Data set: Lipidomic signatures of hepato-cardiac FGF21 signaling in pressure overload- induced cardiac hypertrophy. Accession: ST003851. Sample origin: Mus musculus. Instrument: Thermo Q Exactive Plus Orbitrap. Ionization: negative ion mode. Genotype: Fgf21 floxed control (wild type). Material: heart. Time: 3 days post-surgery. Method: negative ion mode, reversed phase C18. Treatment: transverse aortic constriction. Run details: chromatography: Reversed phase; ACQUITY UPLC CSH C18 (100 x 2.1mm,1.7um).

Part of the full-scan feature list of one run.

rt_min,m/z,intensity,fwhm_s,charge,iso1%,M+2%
7.23,505.032,8.0e4,8,-,-,-
7.24,202.993,1.2e5,49,-,-,-
7.24,495.029,1.1e5,23,-,-,-
7.24,577.032,1.0e5,16,-,-,-
7.24,194.988,9.8e4,29,-,-,-
7.24,491.054,9.7e4,4,-,-,-
7.24,257.005,9.6e4,35,-,-,-
7.24,770.514,8.2e4,11,-,-,-
7.24,982.498,7.4e4,9,-,-,-
7.24,230.987,7.1e4,10,-,-,-
7.24,525.056,7.0e4,36,-,-,-
7.25,916.539,2.3e5,10,1,71,-
7.25,880.599,1.8e5,11,-,-,-
7.25,758.514,8.6e4,13,-,-,-
7.25,703.042,7.8e4,14,-,-,-
7.25,655.041,7.1e4,9,-,-,-
7.25,549.038,6.7e4,9,-,-,-
7.25,545.006,6.4e4,6,-,-,-
7.26,176.997,1.3e5,13,-,-,-
7.26,183.006,1.2e5,7,-,-,-
7.26,391.003,1.0e5,8,-,-,-
7.26,597.056,9.1e4,6,-,-,-
7.26,207.004,8.9e4,26,-,-,-
7.26,152.995,8.7e4,5,-,-,-
7.26,187.097,7.6e4,37,-,-,-
7.26,555.047,7.1e4,5,-,-,-
7.26,699.067,6.7e4,8,-,-,-
7.26,579.065,6.5e4,13,-,-,-
7.27,870.548,1.3e5,9,-,-,-
7.27,200.997,1.3e5,54,-,-,-
7.27,451.039,1.1e5,34,-,-,-
7.27,983.496,1.1e5,6,-,-,-
7.27,529.031,1.1e5,33,-,-,-
7.27,766.540,9.8e4,12,-,-,-
7.27,501.037,9.4e4,16,-,-,-
7.27,591.028,8.5e4,24,-,-,-
7.27,164.894,8.4e4,15,-,-,-
7.27,507.028,6.7e4,10,-,-,-
7.27,685.052,6.7e4,8,-,-,-
7.27,253.010,6.6e4,10,-,-,-
7.27,164.996,6.4e4,5,-,-,-
7.28,951.491,2.1e5,13,1,75,-
7.28,160.891,1.2e5,12,-,-,-
7.28,229.009,1.1e5,16,-,-,-
7.28,611.034,9.4e4,16,-,-,-
7.28,281.006,8.9e4,9,-,-,-
7.28,575.016,7.3e4,12,-,-,-
7.28,158.892,7.3e4,17,-,-,-
7.28,443.016,6.9e4,21,-,-,-
7.28,249.016,6.5e4,11,-,-,-
7.29,250.995,1.6e5,14,-,-,-
7.29,583.040,1.0e5,37,-,-,-
7.29,543.046,9.5e4,8,-,-,-
7.29,303.008,7.5e4,8,-,-,-
7.29,182.986,6.9e4,34,-,-,-
7.29,523.040,6.5e4,30,-,-,-
7.30,950.492,1.5e5,8,-,-,-
7.30,447.028,1.2e5,12,-,-,-
7.30,371.015,9.4e4,16,-,-,-
7.30,223.019,8.6e4,29,-,-,-
7.30,335.014,7.5e4,32,-,-,-
7.30,397.031,7.2e4,11,-,-,-
7.30,427.021,6.9e4,28,-,-,-
7.30,399.027,6.4e4,8,-,-,-
7.32,688.493,2.3e5,8,1,52,-
7.32,401.006,1.2e5,22,-,-,-
7.32,321.018,1.1e5,36,-,-,-
7.32,505.012,9.8e4,7,-,-,-
7.32,212.997,9.4e4,5,-,-,-
7.32,185.002,9.1e4,29,-,-,-
7.32,287.013,8.8e4,27,-,-,-
7.32,409.031,8.7e4,8,-,-,-
7.32,264.991,8.4e4,9,-,-,-
7.32,625.050,8.3e4,40,-,-,-
7.32,521.044,7.8e4,34,-,-,-
7.32,481.013,7.2e4,25,-,-,-
7.32,219.004,6.6e4,11,-,-,-
7.32,651.028,6.5e4,12,-,-,-
7.32,679.059,6.5e4,18,-,-,-
7.33,565.049,1.1e5,29,-,-,-
7.33,173.925,9.9e4,12,-,-,-
7.33,643.041,9.3e4,39,-,-,-
7.33,262.995,9.1e4,10,-,-,-
7.33,208.984,8.3e4,28,-,-,-
7.33,349.030,7.8e4,7,-,-,-
7.33,580.495,7.5e4,7,-,-,-
7.33,255.026,7.5e4,33,-,-,-
7.33,331.003,7.5e4,29,-,-,-
7.33,206.972,7.1e4,6,-,-,-
7.33,539.035,7.0e4,7,-,-,-
7.33,342.856,6.6e4,8,-,-,-
7.34,838.552,1.5e5,15,-,-,-
7.34,152.996,1.3e5,10,-,-,-
7.34,186.998,1.1e5,28,-,-,-
7.34,696.498,1.0e5,8,-,-,-
7.34,220.984,8.7e4,12,-,-,-
7.34,204.989,8.0e4,33,-,-,-
7.34,230.988,7.3e4,9,-,-,-
7.34,195.007,7.2e4,32,-,-,-
7.34,637.050,6.5e4,19,-,-,-
